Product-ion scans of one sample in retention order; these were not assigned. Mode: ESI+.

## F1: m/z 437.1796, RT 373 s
+++ [>33%]:
437.182
++ [8-33%]:
359.149; 299.127; 341.137; 345.133; 377.161; 317.138
+ [<8%]:
313.143; 405.152; 419.168

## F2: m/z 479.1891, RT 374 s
+++ [>33%]:
479.195
+ [<8%]:
447.166; 383.158; 461.176; 387.142; 401.159; 355.157; 369.136; 359.151; 341.141

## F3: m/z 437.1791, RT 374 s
+++ [>33%]:
437.183
++ [8-33%]:
419.166; 299.128; 359.151
+ [<8%]:
345.136; 313.144; 341.140; 327.124; 405.153; 377.160

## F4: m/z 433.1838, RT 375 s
+++ [>33%]:
433.189
++ [8-33%]:
355.153; 415.172; 373.164
+ [<8%]:
313.142; 401.161; 341.138; 327.158; 387.180; 369.169

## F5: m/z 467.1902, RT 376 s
+++ [>33%]:
357.134; 435.168; 449.186; 375.139; 389.159; 329.136; 315.122; 407.174; 371.147; 301.144

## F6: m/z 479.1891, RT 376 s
+++ [>33%]:
479.196
+ [<8%]:
461.177; 447.165; 341.137; 401.154; 369.132; 355.156; 419.173; 327.122; 373.163

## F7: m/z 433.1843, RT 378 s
+++ [>33%]:
433.190
++ [8-33%]:
355.153; 415.175; 327.157; 373.165
+ [<8%]:
387.179; 295.132; 401.161; 313.142; 341.137

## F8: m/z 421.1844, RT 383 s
+++ [>33%]:
343.154; 361.165; 403.174; 329.138; 301.142; 389.159; 325.142; 315.158; 375.181; 357.169

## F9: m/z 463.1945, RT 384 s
+++ [>33%]:
431.174; 385.163; 445.181; 339.161; 325.144; 403.177; 353.140; 343.155; 357.171; 419.160

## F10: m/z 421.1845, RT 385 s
+++ [>33%]:
343.154; 403.174; 389.157; 329.138; 361.163; 315.158; 325.142; 375.181; 297.147; 283.132

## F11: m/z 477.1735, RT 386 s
+++ [>33%]:
445.140; 433.182; 459.204; 339.160; 371.145; 399.183; 381.170; 385.162; 445.199; 353.175

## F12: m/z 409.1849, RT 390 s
+++ [>33%]:
331.154; 313.143; 271.132; 359.148; 317.139; 391.178; 299.127; 377.118; 257.116; 303.120

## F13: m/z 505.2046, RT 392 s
+++ [>33%]:
487.192; 473.186; 461.225; 443.204; 367.155; 381.171; 339.161; 325.144; 413.166; 409.169

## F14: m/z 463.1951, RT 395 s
+++ [>33%]:
385.166; 431.171; 445.183; 403.175; 343.155; 339.161; 325.146; 367.155; 357.171; 283.133

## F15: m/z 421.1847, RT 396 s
+++ [>33%]:
421.189
++ [8-33%]:
343.153; 403.173; 361.165; 389.160; 375.181; 329.138; 357.170; 325.142; 283.132

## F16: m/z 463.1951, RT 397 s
+++ [>33%]:
445.184; 325.145; 403.176; 431.173; 385.162; 343.156; 353.141; 371.146; 367.156; 339.162

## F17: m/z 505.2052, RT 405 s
+++ [>33%]:
505.210
+ [<8%]:
487.184; 473.183; 461.167; 473.153; 367.154; 459.203; 349.142; 443.204; 381.169

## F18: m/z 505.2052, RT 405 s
+++ [>33%]:
505.210
+ [<8%]:
487.194; 473.182; 461.221; 445.190; 443.207; 395.151; 427.176; 413.161; 325.144

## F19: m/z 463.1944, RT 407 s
+++ [>33%]:
463.201
+ [<8%]:
431.172; 325.144; 385.165; 403.177; 445.180; 357.171; 367.154; 343.154; 371.149

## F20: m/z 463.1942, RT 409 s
+++ [>33%]:
463.200
+ [<8%]:
385.162; 431.168; 445.177; 339.160; 403.175; 353.140; 445.236; 325.143; 343.155

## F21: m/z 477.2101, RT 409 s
+++ [>33%]:
477.213
++ [8-33%]:
445.192; 433.178; 459.202
+ [<8%]:
339.158; 367.154; 381.169; 445.146; 417.193; 325.143

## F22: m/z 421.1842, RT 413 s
+++ [>33%]:
421.187
++ [8-33%]:
343.155; 389.161; 361.167; 403.170
+ [<8%]:
311.129; 329.140; 301.145; 315.160; 283.133

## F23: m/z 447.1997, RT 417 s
+++ [>33%]:
369.170; 387.181; 355.154; 341.174; 429.188; 415.176; 309.148; 341.138; 327.158; 403.168

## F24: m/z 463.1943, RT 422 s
+++ [>33%]:
463.198
+ [<8%]:
431.169; 445.182; 367.155; 385.165; 357.171; 403.178; 325.144; 339.160; 353.138

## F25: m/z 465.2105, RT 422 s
+++ [>33%]:
465.213
++ [8-33%]:
421.178; 355.155; 387.179
+ [<8%]:
447.205; 327.160; 299.128; 369.170; 373.166; 433.197

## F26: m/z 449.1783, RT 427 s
+++ [>33%]:
449.175
+ [<8%]:
417.150; 371.149; 389.160; 371.183; 405.187; 329.139; 357.170; 431.212; 431.160

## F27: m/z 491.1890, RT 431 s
+++ [>33%]:
459.167; 447.194; 473.220; 395.183; 339.160; 311.129; 413.196; 431.172; 353.175; 257.117

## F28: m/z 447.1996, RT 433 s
+++ [>33%]:
369.170; 415.177; 387.178; 429.187; 355.154; 309.149; 337.143; 341.174; 323.165; 351.159

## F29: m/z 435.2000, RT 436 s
+++ [>33%]:
357.169; 343.153; 403.174; 417.188; 339.158; 297.147; 325.142; 375.182; 403.131; 315.158

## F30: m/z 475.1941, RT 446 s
+++ [>33%]:
475.190
+ [<8%]:
443.164; 431.206; 387.179; 457.229; 415.217; 369.171; 397.162; 369.205; 457.181

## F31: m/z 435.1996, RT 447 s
+++ [>33%]:
357.169; 403.175; 343.153; 339.158; 375.183; 325.143; 315.159; 311.163; 297.145; 329.175

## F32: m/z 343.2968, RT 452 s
+++ [>33%]:
240.231
++ [8-33%]:
283.132; 114.091; 283.168; 269.153; 255.137; 297.182; 325.180; 297.153; 325.144

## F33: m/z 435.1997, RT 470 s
+++ [>33%]:
435.204
++ [8-33%]:
403.175; 357.170
+ [<8%]:
375.182; 315.159; 417.189; 297.148; 343.155; 283.132; 385.162

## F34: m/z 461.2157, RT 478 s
+++ [>33%]:
429.191; 383.187; 365.175; 401.195; 369.174; 341.176; 355.191; 443.207; 309.150; 351.161

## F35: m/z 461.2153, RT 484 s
+++ [>33%]:
443.100; 429.190; 383.186; 323.165; 417.179; 341.175; 327.160; 351.159; 443.205; 411.181

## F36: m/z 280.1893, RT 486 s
+++ [>33%]:
280.187
+ [<8%]:
260.024; 220.169; 278.036; 264.020; 236.025; 220.120; 265.121; 268.016

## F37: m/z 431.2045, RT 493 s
+++ [>33%]:
431.208
+ [<8%]:
371.185; 353.175; 413.192; 357.170; 399.180; 311.164; 339.159; 381.169; 325.180

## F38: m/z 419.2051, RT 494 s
+++ [>33%]:
419.209
++ [8-33%]:
359.187; 341.175
+ [<8%]:
387.179; 327.160; 401.197; 369.166; 359.149; 299.164; 313.147

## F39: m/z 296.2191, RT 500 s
+++ [>33%]:
296.218
+ [<8%]:
222.149; 278.212; 208.133; 191.142; 170.081; 236.200; 173.132; 233.153; 250.217

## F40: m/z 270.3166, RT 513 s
+++ [>33%]:
270.315; 270.046
+ [<8%]:
270.100; 270.136; 269.033

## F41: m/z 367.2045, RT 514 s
+++ [>33%]:
367.205
++ [8-33%]:
367.245

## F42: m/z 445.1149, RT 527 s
+++ [>33%]:
445.116
+ [<8%]:
385.202; 413.194; 353.176; 367.192; 339.197; 325.182; 430.095; 311.165; 353.213

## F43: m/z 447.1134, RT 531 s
+++ [>33%]:
447.113
+ [<8%]:
432.083; 429.230

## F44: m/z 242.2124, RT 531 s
+++ [>33%]:
210.112; 210.148; 242.211; 224.200; 182.052; 189.164; 200.113; 227.103; 97.101; 95.085

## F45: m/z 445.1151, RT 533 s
+++ [>33%]:
445.115
+ [<8%]:
413.195; 385.200; 430.093; 367.191; 339.196; 325.180; 307.170; 293.153; 401.232

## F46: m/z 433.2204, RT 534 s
+++ [>33%]:
401.196; 341.174; 355.192; 373.198; 233.115; 383.186; 344.197; 337.179; 295.170; 371.220

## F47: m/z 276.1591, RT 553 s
+++ [>33%]:
276.159
+ [<8%]:
202.121

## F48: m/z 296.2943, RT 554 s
+++ [>33%]:
296.294
+ [<8%]:
281.133

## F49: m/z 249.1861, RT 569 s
+++ [>33%]:
249.184
++ [8-33%]:
193.122
+ [<8%]:
137.059

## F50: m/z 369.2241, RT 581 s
+++ [>33%]:
369.225
+ [<8%]:
309.186; 324.324; 351.198; 337.181; 309.149; 133.064; 333.205; 351.232; 263.180

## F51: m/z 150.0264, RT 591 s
+++ [>33%]:
150.026
+ [<8%]:
122.031; 140.058

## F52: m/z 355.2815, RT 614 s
+++ [>33%]:
355.282
++ [8-33%]:
355.245
+ [<8%]:
354.373

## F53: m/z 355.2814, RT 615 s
+++ [>33%]:
355.280
++ [8-33%]:
355.245
+ [<8%]:
354.373

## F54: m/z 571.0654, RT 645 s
+++ [>33%]:
433.078; 435.077; 350.202; 409.215; 335.178; 321.163
++ [8-33%]:
489.141; 491.139; 353.152; 322.134

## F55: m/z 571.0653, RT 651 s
+++ [>33%]:
435.076; 433.078; 350.202; 409.215; 335.178; 237.090; 321.162
++ [8-33%]:
491.139; 489.140; 322.135

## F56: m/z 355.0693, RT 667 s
+++ [>33%]:
91.057; 355.070; 285.009; 303.019; 114.073; 268.978
++ [8-33%]:
286.988
+ [<8%]:
73.046; 304.998; 339.039

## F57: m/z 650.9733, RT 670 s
+++ [>33%]:
512.986; 514.983; 349.193; 276.904; 237.090; 489.121
++ [8-33%]:
430.109; 334.171; 433.064; 264.150

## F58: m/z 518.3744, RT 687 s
+++ [>33%]:
361.191; 417.254
++ [8-33%]:
473.316
+ [<8%]:
305.129

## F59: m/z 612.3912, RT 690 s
+++ [>33%]:
124.086
++ [8-33%]:
377.187; 433.246

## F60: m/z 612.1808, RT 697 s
+++ [>33%]:
357.067; 355.069; 239.094; 91.057; 299.061; 356.069
++ [8-33%]:
301.058; 167.055; 241.091; 375.077

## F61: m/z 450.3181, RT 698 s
+++ [>33%]:
360.323; 450.318
++ [8-33%]:
358.307
+ [<8%]:
404.312

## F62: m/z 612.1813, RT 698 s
+++ [>33%]:
357.067; 355.069; 239.094; 91.057; 299.061; 356.069; 301.058
++ [8-33%]:
167.055; 241.091; 375.078

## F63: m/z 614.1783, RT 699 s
+++ [>33%]:
357.067; 359.065; 241.091; 301.058; 91.057; 358.066; 239.094; 167.055
++ [8-33%]:
356.070; 287.009

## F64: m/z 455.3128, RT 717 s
+++ [>33%]:
455.316
++ [8-33%]:
315.156; 329.174
+ [<8%]:
171.005; 329.136; 141.127; 189.015; 387.182; 333.166; 442.216

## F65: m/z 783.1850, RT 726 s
+++ [>33%]:
783.184
+ [<8%]:
51.052; 94.007; 707.615; 124.965; 276.020; 176.843; 111.130; 151.071; 604.422

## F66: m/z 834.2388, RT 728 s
+++ [>33%]:
299.061; 239.094; 355.069; 167.055; 357.067; 359.027; 301.059; 356.069; 300.061
++ [8-33%]:
361.025

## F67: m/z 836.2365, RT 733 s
+++ [>33%]:
301.059; 357.066; 239.094; 299.061; 167.055; 355.069; 361.025; 241.091; 356.070; 300.060

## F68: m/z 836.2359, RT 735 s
+++ [>33%]:
357.067; 301.058; 299.061; 239.094; 167.055; 241.091; 355.069; 300.061; 361.024; 240.095

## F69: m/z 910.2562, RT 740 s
+++ [>33%]:
361.026; 239.094; 359.028; 167.055; 299.061; 301.058; 360.027; 357.067; 241.091; 91.057

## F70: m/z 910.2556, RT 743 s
+++ [>33%]:
361.025; 239.095; 359.028; 167.055; 299.061; 301.059; 357.068; 360.028; 225.043; 240.096

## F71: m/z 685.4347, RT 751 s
+++ [>33%]:
685.434
+ [<8%]:
670.407

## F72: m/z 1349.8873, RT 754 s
+++ [>33%]:
686.437; 685.433; 687.438
++ [8-33%]:
727.470
+ [<8%]:
726.462; 311.949

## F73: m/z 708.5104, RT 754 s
+++ [>33%]:
551.327; 495.264; 607.391
+ [<8%]:
453.768; 97.053; 278.339; 166.900; 604.589; 429.243; 178.216

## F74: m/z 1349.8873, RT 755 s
+++ [>33%]:
686.437; 687.441; 685.433
+ [<8%]:
727.479

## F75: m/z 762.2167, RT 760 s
+++ [>33%]:
301.058; 361.026; 299.061; 167.055; 300.062; 239.094
++ [8-33%]:
91.057; 360.028; 359.028; 241.092

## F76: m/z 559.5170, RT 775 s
+++ [>33%]:
559.515
++ [8-33%]:
559.398
+ [<8%]:
558.503

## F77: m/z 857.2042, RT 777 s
+++ [>33%]:
857.203
+ [<8%]:
855.218; 62.911; 852.898; 537.977; 743.641; 844.829; 148.987; 160.174; 658.217

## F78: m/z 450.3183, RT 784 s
+++ [>33%]:
450.319; 360.323
++ [8-33%]:
358.307; 404.312

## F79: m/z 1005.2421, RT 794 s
+++ [>33%]:
1005.239
+ [<8%]:
282.694; 650.469; 793.587; 515.973; 482.485; 497.749; 98.026; 142.953; 194.936

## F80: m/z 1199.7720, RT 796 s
+++ [>33%]:
1199.769
++ [8-33%]:
219.174; 921.601
+ [<8%]:
220.178; 922.604; 186.130; 760.952; 982.918; 540.243; 498.331

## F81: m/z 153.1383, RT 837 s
+++ [>33%]:
153.138
++ [8-33%]:
129.978; 130.016; 111.968
+ [<8%]:
148.027; 147.976; 88.952; 102.021; 106.962; 147.966

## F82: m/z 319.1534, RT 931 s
+++ [>33%]:
319.155
++ [8-33%]:
301.144; 273.150; 213.128; 259.098; 273.114; 259.133; 245.117; 231.138; 241.122

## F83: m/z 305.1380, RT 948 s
+++ [>33%]:
305.140; 245.117; 259.132
++ [8-33%]:
287.127; 287.164; 231.138; 217.121; 231.101; 259.169; 259.096

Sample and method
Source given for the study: environmental samples
MS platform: Q Exactive
Material: deep seawater dissolved organic matter
Setting: Eastern Tropical North Pacific, deep water (>500 m)
Project: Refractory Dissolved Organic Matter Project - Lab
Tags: dissolved organic matter
MassIVE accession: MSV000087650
